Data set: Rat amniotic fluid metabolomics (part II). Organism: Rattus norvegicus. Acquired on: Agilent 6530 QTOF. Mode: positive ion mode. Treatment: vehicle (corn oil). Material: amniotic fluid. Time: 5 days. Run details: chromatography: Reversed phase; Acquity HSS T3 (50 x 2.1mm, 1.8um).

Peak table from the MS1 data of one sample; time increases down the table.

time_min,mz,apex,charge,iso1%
1.66,144.065,2.7e3,-,-
1.66,145.045,2.3e3,-,-
1.66,185.090,1.9e3,-,-
1.67,126.039,8.1e3,-,-
1.67,147.111,6.0e3,-,-
1.67,130.071,5.7e3,-,-
1.68,72.081,7.9e3,-,-
1.69,262.165,2.3e3,-,-
1.73,122.030,2.4e3,-,-
1.74,147.075,3.4e3,-,-
1.74,203.076,3.0e3,-,-
1.75,223.087,2.4e3,-,-
1.76,115.039,7.9e3,-,-
1.76,221.092,5.7e3,-,-
1.76,155.058,3.9e3,-,-
1.76,100.039,3.2e3,-,-
1.77,173.041,5.8e3,-,-
1.77,141.101,4.8e3,-,-
1.77,151.058,3.5e3,-,-
1.77,86.180,2.3e3,-,-
1.78,206.049,2.9e3,-,-
1.78,325.102,2.1e3,-,-
1.79,284.101,1.9e3,-,-
1.80,269.092,1.0e4,-,-
1.80,443.130,6.6e3,1,21
1.80,152.063,1.9e3,-,-
1.81,86.061,2.7e3,-,-
1.82,178.122,2.8e3,-,-
1.83,145.034,9.4e3,-,-
1.83,73.011,2.3e3,-,-
1.84,58.066,1.0e4,1,5
1.84,184.045,4.0e3,-,-
1.84,155.077,2.1e3,-,-
1.84,246.012,2.1e3,-,-
1.85,276.145,7.0e3,-,-
1.86,206.045,3.1e3,-,-
1.87,174.991,2.4e3,-,-
1.87,157.084,2.0e3,-,-
1.88,203.053,2.3e3,-,-
1.90,160.096,2.7e3,-,-
1.92,240.088,2.0e3,-,-
1.94,375.114,4.4e3,1,18
1.94,132.003,2.8e3,-,-
1.94,177.949,2.4e3,-,-
1.94,297.107,2.2e3,-,-
1.94,130.004,2.0e3,-,-
1.95,158.003,4.6e3,-,-
1.95,262.165,4.1e3,1,20
1.95,97.970,3.1e3,-,-
1.96,182.985,5.3e3,-,-
1.98,212.092,7.9e3,1,17
1.98,194.117,5.1e3,1,19
2.01,561.397,2.3e3,1,29
2.04,150.058,2.8e3,-,-
2.04,274.155,2.6e3,-,-
2.04,130.085,2.6e3,-,-
2.04,142.965,3.7e3,-,-
2.04,144.988,2.3e3,-,-
2.07,110.009,3.7e3,-,-
2.09,151.037,1.9e3,-,-
2.09,293.073,2.7e3,-,-
2.09,143.036,2.2e3,-,-
2.11,147.071,2.2e3,-,-
2.12,155.081,3.9e3,-,-
2.15,187.040,2.8e3,-,-
2.15,146.066,2.0e3,-,-
2.16,231.074,8.9e3,-,-
2.16,136.074,7.2e3,1,16
2.16,94.065,6.7e3,-,-
2.16,163.086,4.3e3,-,-
2.17,240.083,2.0e3,-,-
2.19,201.008,1.9e3,-,-
2.19,161.018,3.2e3,-,-
2.21,196.028,4.6e3,-,-
2.23,245.150,6.4e3,-,-
2.23,241.155,4.1e3,-,-
2.23,185.041,3.3e3,-,-
2.24,226.107,2.9e3,-,-
2.25,203.051,2.7e3,-,-
2.29,151.037,2.0e3,-,-
2.29,217.154,2.7e3,-,-
2.29,143.959,2.0e3,-,-
2.30,144.101,5.3e3,1,16
2.30,266.149,2.0e3,-,-
2.31,142.966,3.9e3,-,-
2.32,298.115,2.5e3,-,-
2.33,125.059,2.0e3,-,-
2.34,167.013,4.9e3,-,-
2.34,194.118,4.3e3,-,-
2.34,145.042,2.1e3,-,-
2.34,172.977,9.9e3,-,-
2.39,175.084,3.3e3,-,-
2.39,147.077,2.7e3,-,-
2.44,148.042,6.7e3,-,-
2.44,107.017,5.7e3,-,-
2.44,762.190,1.9e3,-,-
2.45,765.203,5.2e3,1,45
2.45,204.005,4.3e3,-,-
2.45,737.203,3.4e3,1,49
2.45,571.115,2.8e3,-,-
2.45,758.184,2.4e3,-,-
2.45,178.087,2.0e3,-,-
2.46,331.131,9.1e3,-,-
2.46,572.119,4.7e3,1,38
2.46,550.138,4.1e3,1,39
2.46,584.146,4.1e3,-,-
2.46,714.217,3.2e3,1,41
2.46,542.159,2.5e3,-,-
2.46,462.614,2.3e3,-,-
2.46,594.111,2.0e3,-,-
2.46,540.180,2.0e3,-,-
2.46,564.130,2.0e3,-,-
2.46,538.160,1.9e3,-,-
2.46,578.632,1.9e3,-,-
2.47,578.132,1.1e4,1,33
2.47,397.080,7.1e3,1,23
2.47,451.621,4.6e3,2,68
2.47,759.187,4.5e3,1,43
2.47,685.263,2.8e3,-,-
2.47,467.051,2.8e3,-,-
2.48,549.132,3.4e3,-,-
2.48,484.595,2.3e3,2,57
2.48,93.039,2.1e3,-,-
2.48,562.160,2.1e3,-,-
2.50,320.063,6.9e3,-,-
2.51,298.080,4.5e3,-,-
2.52,237.052,5.7e3,1,19
2.54,97.939,2.1e3,-,-
2.54,182.950,3.4e3,-,-
2.59,167.009,5.7e3,-,-
2.59,110.005,3.7e3,-,-
2.59,563.218,2.2e3,-,-
2.60,182.981,4.4e3,-,-
2.61,86.093,1.0e4,-,-
2.61,118.086,6.8e3,-,-
2.61,221.091,6.0e3,-,-
2.61,223.084,3.0e3,-,-
2.61,175.117,2.2e3,-,-
2.62,100.073,1.9e3,-,-
2.63,305.084,5.5e3,1,16
2.63,126.978,4.3e3,-,-
2.63,178.121,2.4e3,-,-
2.63,143.034,2.1e3,-,-
2.64,86.096,9.1e3,-,-
2.64,202.141,3.3e3,-,-
2.64,223.088,2.4e3,-,-
2.64,145.041,2.1e3,-,-
2.65,161.537,2.5e3,-,-
2.66,142.966,3.7e3,-,-
2.67,72.081,4.0e3,-,-
2.67,140.067,2.8e3,-,-
2.67,174.989,1.9e3,-,-
2.68,147.111,2.6e3,-,-
2.68,128.070,2.0e3,-,-
2.69,195.110,2.3e3,-,-
2.70,194.117,4.3e3,-,-
2.70,211.106,2.2e3,1,23
2.72,168.068,1.9e3,-,-
2.73,127.049,7.1e3,-,-
2.74,265.079,9.7e3,1,14
2.74,161.539,4.3e3,-,-
2.74,254.136,3.0e3,-,-
2.75,116.070,3.7e3,-,-
2.77,157.083,3.4e3,-,-
2.77,168.064,2.5e3,-,-
2.77,133.104,2.0e3,-,-
2.78,182.984,4.9e3,-,-
2.78,143.997,1.9e3,-,-
2.79,250.094,9.2e3,1,14
2.79,211.108,2.9e3,-,-
2.80,169.096,8.0e3,-,-
2.80,129.979,2.2e3,-,-
2.80,144.987,2.1e3,-,-
2.81,199.107,5.1e3,1,18
2.82,227.655,6.1e3,2,33
2.82,310.127,2.0e3,-,-
2.84,328.140,8.7e3,1,19
2.84,158.002,5.1e3,-,-
2.88,61.008,2.5e3,-,-
2.88,203.031,2.5e3,-,-
2.91,267.078,3.7e3,-,-
2.91,191.078,2.0e3,-,-
2.92,97.970,3.0e3,-,-
2.93,187.039,3.3e3,-,-
2.93,193.048,3.2e3,-,-
2.96,130.084,2.0e3,-,-
2.97,202.142,1.1e4,1,15
2.97,239.594,3.1e3,-,-
2.99,326.147,3.3e3,1,18
3.00,188.568,3.3e3,-,-
3.00,283.123,6.6e3,1,21
3.00,259.071,2.0e3,-,-
3.03,151.044,2.0e3,-,-
3.05,158.007,4.4e3,-,-
3.06,171.063,4.8e3,-,-
3.06,227.102,2.5e3,-,-
3.07,129.979,2.0e3,-,-
3.11,419.180,2.0e3,-,-
3.12,200.072,6.2e3,1,14
3.12,240.092,2.2e3,-,-
3.13,147.115,2.7e3,-,-
3.14,100.112,2.8e3,1,10
3.15,146.117,1.0e4,-,-
3.16,151.048,2.7e3,-,-
3.17,142.062,2.0e3,-,-
3.17,184.991,1.9e3,-,-
3.18,315.064,3.0e3,-,-
3.20,129.978,2.0e3,-,-
3.21,158.003,4.2e3,-,-
3.21,155.118,3.5e3,-,-
3.22,520.177,1.9e3,-,-
3.26,111.526,5.4e3,-,-
3.26,315.062,3.9e3,-,-
3.26,696.283,3.6e3,1,46
3.26,367.619,2.6e3,2,47
3.27,90.055,8.1e3,-,-
3.27,493.149,7.7e3,1,24
3.27,299.092,7.1e3,-,-
3.27,499.158,6.5e3,1,27
3.27,264.083,5.5e3,-,-
3.27,120.531,5.0e3,-,-
3.27,696.289,4.4e3,1,37
3.27,734.233,4.2e3,1,36
3.27,290.083,4.1e3,1,18
3.27,319.036,3.7e3,1,30
3.27,481.172,3.0e3,1,28
3.27,152.047,2.0e3,-,-
3.28,202.108,1.1e4,1,13
3.28,492.142,5.7e3,-,-
3.28,158.031,3.4e3,-,-
3.28,247.079,3.1e3,-,-
3.28,184.097,2.9e3,-,-
3.28,241.090,2.9e3,2,23
3.28,464.207,2.8e3,-,-
3.28,718.267,2.5e3,-,-
3.28,115.539,2.2e3,-,-
3.29,259.070,4.0e3,-,-
3.29,274.038,2.2e3,-,-
3.29,740.248,2.2e3,-,-
3.29,134.060,2.0e3,-,-
3.32,359.191,4.1e3,1,21
3.33,301.067,3.0e3,-,-
3.34,140.068,2.4e3,-,-
3.34,178.122,2.2e3,-,-
3.34,143.997,2.1e3,-,-
3.35,144.001,2.0e3,-,-
3.35,158.998,1.9e3,-,-
3.36,279.134,5.3e3,1,21
3.36,158.006,4.5e3,-,-
3.38,198.055,3.6e3,-,-
3.40,219.055,4.1e3,-,-
3.40,59.050,2.1e3,-,-
3.40,259.108,2.0e3,-,-
3.43,143.996,2.1e3,-,-
3.44,100.113,8.7e3,1,8
3.44,147.116,3.6e3,-,-
3.45,158.996,2.0e3,-,-
3.47,61.009,3.0e3,-,-
3.47,143.036,2.0e3,-,-
3.48,203.028,3.6e3,-,-
3.48,193.095,2.2e3,-,-
3.49,143.999,2.0e3,-,-
3.50,147.111,2.2e3,-,-
3.50,175.118,2.0e3,-,-
3.52,278.059,3.5e3,-,-
3.53,256.075,3.8e3,1,21
3.55,217.105,7.0e3,1,15
3.55,243.053,5.1e3,1,20
3.55,447.136,4.0e3,1,36
3.55,196.097,3.3e3,-,-
3.56,161.086,7.7e3,1,14
3.56,143.071,3.3e3,-,-
3.56,145.078,3.0e3,-,-
3.56,160.090,3.0e3,-,-
3.56,190.195,2.2e3,-,-
3.56,249.062,2.0e3,-,-
3.57,413.178,1.1e4,1,24
3.57,289.051,8.1e3,1,22
3.57,197.128,7.7e3,1,17
3.57,653.219,6.7e3,1,55
3.57,130.066,6.4e3,-,-
3.57,147.060,6.2e3,-,-
3.57,651.224,5.3e3,1,56
3.57,170.060,2.3e3,-,-
3.58,431.170,7.1e3,1,31
3.58,144.080,5.7e3,-,-
3.58,133.082,4.8e3,-,-
3.58,247.129,3.0e3,-,-
3.58,221.096,2.1e3,-,-
3.59,118.082,4.8e3,-,-
3.59,449.132,3.2e3,1,32
3.59,131.065,2.9e3,-,-
3.64,334.113,9.1e3,1,15
3.64,175.117,2.0e3,-,-
3.66,312.131,6.1e3,-,-
3.68,460.194,2.1e3,1,31
3.70,367.150,2.1e3,-,-
3.70,169.133,2.0e3,-,-
3.70,69.018,2.0e3,-,-
3.70,143.994,1.9e3,-,-
3.71,89.531,1.1e4,-,-
3.71,201.045,8.4e3,1,17
3.72,98.537,4.8e3,-,-
3.72,136.059,2.3e3,-,-
3.73,197.128,2.4e3,-,-
3.73,181.085,2.1e3,-,-
3.76,215.097,1.1e4,1,18
3.76,59.050,5.5e3,-,-
3.76,107.542,2.2e3,-,-
3.77,219.055,7.8e3,1,13
3.80,111.010,2.4e3,-,-
3.81,131.523,3.2e3,-,-
3.82,142.966,3.6e3,-,-
3.84,127.032,2.3e3,-,-
3.85,127.036,2.0e3,-,-
3.85,158.995,1.9e3,-,-
3.86,461.214,4.6e3,-,-
3.86,243.103,2.3e3,-,-
3.86,144.987,2.0e3,-,-
3.88,376.196,3.1e3,1,16
3.88,208.117,2.2e3,-,-
3.90,185.128,5.7e3,1,14
3.90,143.998,2.4e3,-,-
3.90,153.138,3.4e3,1,14
3.96,304.152,2.3e3,-,-
3.96,143.034,2.1e3,-,-
4.00,178.119,2.2e3,-,-
4.00,184.994,2.1e3,-,-
4.00,194.117,4.0e3,-,-
4.00,183.064,2.0e3,-,-
4.03,178.083,2.2e3,-,-
4.04,151.036,2.0e3,-,-
4.06,181.086,3.6e3,-,-
4.06,244.155,2.5e3,-,-
4.07,229.154,3.0e3,-,-
4.10,187.094,2.7e3,-,-
4.10,224.095,2.5e3,-,-
4.13,166.086,3.2e3,-,-
4.14,217.095,5.6e3,-,-
4.14,129.979,2.7e3,-,-
4.15,236.128,5.7e3,1,17
4.15,286.139,3.7e3,1,22
4.15,183.059,2.5e3,-,-
4.15,178.123,1.9e3,-,-
4.18,139.073,4.8e3,-,-
4.18,171.113,2.6e3,-,-
4.18,143.959,2.2e3,-,-
4.18,158.995,1.9e3,-,-
4.19,129.984,2.9e3,-,-
4.19,144.000,2.4e3,-,-
4.20,296.135,5.9e3,-,-
4.21,143.036,2.0e3,-,-
4.24,140.068,2.2e3,-,-
4.25,182.079,2.8e3,-,-
4.28,217.098,1.1e4,1,16
4.30,215.023,6.1e3,-,-
4.30,220.118,2.9e3,-,-
4.30,251.071,5.6e3,-,-
4.30,166.085,2.9e3,-,-
4.31,175.034,5.3e3,1,10
4.32,281.114,3.1e3,-,-
4.32,226.016,2.6e3,-,-
4.34,157.083,9.1e3,-,-
4.34,184.993,2.0e3,-,-
4.35,132.004,3.6e3,-,-
4.35,129.979,2.7e3,-,-
4.35,158.117,6.9e3,1,13
4.38,143.996,2.9e3,-,-
4.38,146.070,2.0e3,-,-
4.39,178.122,2.1e3,-,-
4.40,158.998,2.1e3,-,-
4.41,247.085,3.5e3,-,-
4.45,97.036,2.8e3,-,-
4.45,198.045,4.0e3,-,-
4.45,227.175,3.9e3,-,-
4.45,250.157,2.1e3,-,-
4.45,96.962,2.0e3,-,-
4.46,150.056,1.9e3,-,-
4.47,320.081,3.1e3,-,-
4.48,333.695,3.8e3,1,13
4.49,229.155,4.8e3,-,-
4.51,128.070,2.5e3,-,-
4.55,132.007,3.0e3,-,-
4.55,248.119,3.2e3,-,-
4.58,283.128,2.4e3,-,-
4.59,150.052,2.5e3,-,-
4.60,129.979,2.9e3,-,-
4.60,184.995,2.0e3,-,-
4.61,116.028,2.2e3,-,-
4.61,185.078,2.1e3,-,-
4.61,143.034,2.0e3,-,-
4.62,179.068,2.1e3,-,-
4.69,226.018,3.7e3,-,-
4.69,242.064,3.3e3,-,-
4.70,175.034,7.7e3,-,-
4.70,189.532,3.2e3,2,22
4.70,257.037,2.9e3,-,-
4.70,321.063,2.9e3,-,-
4.70,153.029,2.7e3,-,-
4.70,168.012,2.2e3,-,-
